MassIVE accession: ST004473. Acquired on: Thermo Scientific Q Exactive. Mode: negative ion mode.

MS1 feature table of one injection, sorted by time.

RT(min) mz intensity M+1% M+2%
12.73 206.950 4.0e4 - -
12.73 280.957 3.5e4 - -
12.76 100.986 9.0e4 - -
12.76 286.974 6.8e4 - -
12.76 294.904 6.6e4 - -
12.76 328.985 4.2e4 - -
12.76 334.897 4.0e4 - -
12.78 181.010 3.6e5 - -
12.78 204.971 2.6e5 - -
12.78 116.972 4.2e4 - -
12.81 154.947 2.9e5 - -
12.81 159.015 3.7e4 - -
12.83 130.041 8.8e4 - -
12.86 141.071 9.4e4 - -
12.86 328.001 3.4e4 - -
12.88 118.092 3.0e5 - -
12.88 246.042 8.8e4 - -
12.88 186.021 3.4e4 - -
12.90 88.040 1.7e5 - -
12.90 245.997 1.2e5 - -
12.90 249.017 4.4e4 - -
12.90 285.990 3.6e4 - -
12.90 304.040 3.4e4 - -
12.93 272.109 1.4e5 - -
12.93 305.079 1.2e5 - -
12.93 176.010 5.9e4 - -
12.93 363.077 5.1e4 - -
12.93 350.123 4.3e4 - -
12.93 200.042 3.7e4 - -
12.95 292.017 3.2e5 - -
12.95 222.036 2.4e5 8 -
12.95 281.073 2.4e5 8 -
12.95 135.045 2.0e5 - -
12.95 202.033 1.8e5 - -
12.95 196.994 1.3e5 - -
12.95 303.055 1.2e5 - -
12.95 180.051 9.2e4 - -
12.95 282.057 6.9e4 - -
12.95 116.035 6.9e4 - -
12.95 168.028 6.9e4 - -
12.95 293.029 6.8e4 - -
12.95 174.008 6.4e4 - -
12.95 140.033 6.3e4 - -
12.95 422.114 6.0e4 - -
12.95 185.082 5.5e4 - -
12.95 89.926 5.0e4 - -
12.95 75.028 4.3e4 - -
12.95 327.061 4.3e4 - -
12.95 262.029 4.2e4 - -
12.95 275.056 3.5e4 - -
12.95 287.086 3.5e4 - -
12.95 147.947 3.4e4 - -
12.98 158.043 3.2e5 - -
12.98 102.056 1.2e5 - -
12.98 125.899 1.0e5 - -
12.98 233.992 9.6e4 - -
12.98 303.131 7.0e4 - -
12.98 341.095 6.2e4 - -
12.98 216.019 5.4e4 - -
12.98 353.050 5.4e4 - -
12.98 130.051 4.3e4 - -
12.98 296.009 4.1e4 - -
13.00 99.047 5.4e4 - -
13.00 127.897 4.2e4 - -
13.00 276.040 3.8e4 - -
13.02 125.900 1.5e5 - -
13.02 462.115 1.0e5 - -
13.02 400.132 7.6e4 - -
13.02 334.064 6.2e4 - -
13.02 130.034 4.8e4 - -
13.02 232.925 3.8e4 - -
13.02 235.987 3.7e4 - -
13.05 118.092 4.1e5 6 -
13.05 123.902 3.3e5 - -
13.05 119.048 1.3e5 - -
13.05 294.013 1.2e5 - -
13.05 197.568 8.3e4 - -
13.05 242.098 7.1e4 - -
13.07 192.911 2.2e5 - -
13.07 217.976 1.7e5 - -
13.07 173.986 1.3e5 - -
13.07 379.041 1.1e5 - -
13.07 88.004 1.0e5 - -
13.07 147.030 1.0e5 - -
13.07 116.921 8.9e4 - -
13.07 131.035 6.9e4 - -
13.07 226.103 5.4e4 - -
13.07 176.895 3.7e4 - -
13.07 173.045 3.5e4 - -
13.09 357.950 1.4e5 - -
13.09 138.971 1.1e5 - -
13.09 173.082 6.0e4 - -
13.12 158.939 1.0e5 - -
13.12 98.924 8.6e4 - -
13.12 132.900 7.8e4 - -
13.12 95.952 7.4e4 - -
13.12 116.111 7.2e4 - -
13.12 612.829 7.0e4 - -
13.12 137.024 7.0e4 - -
13.12 122.022 5.0e4 - -
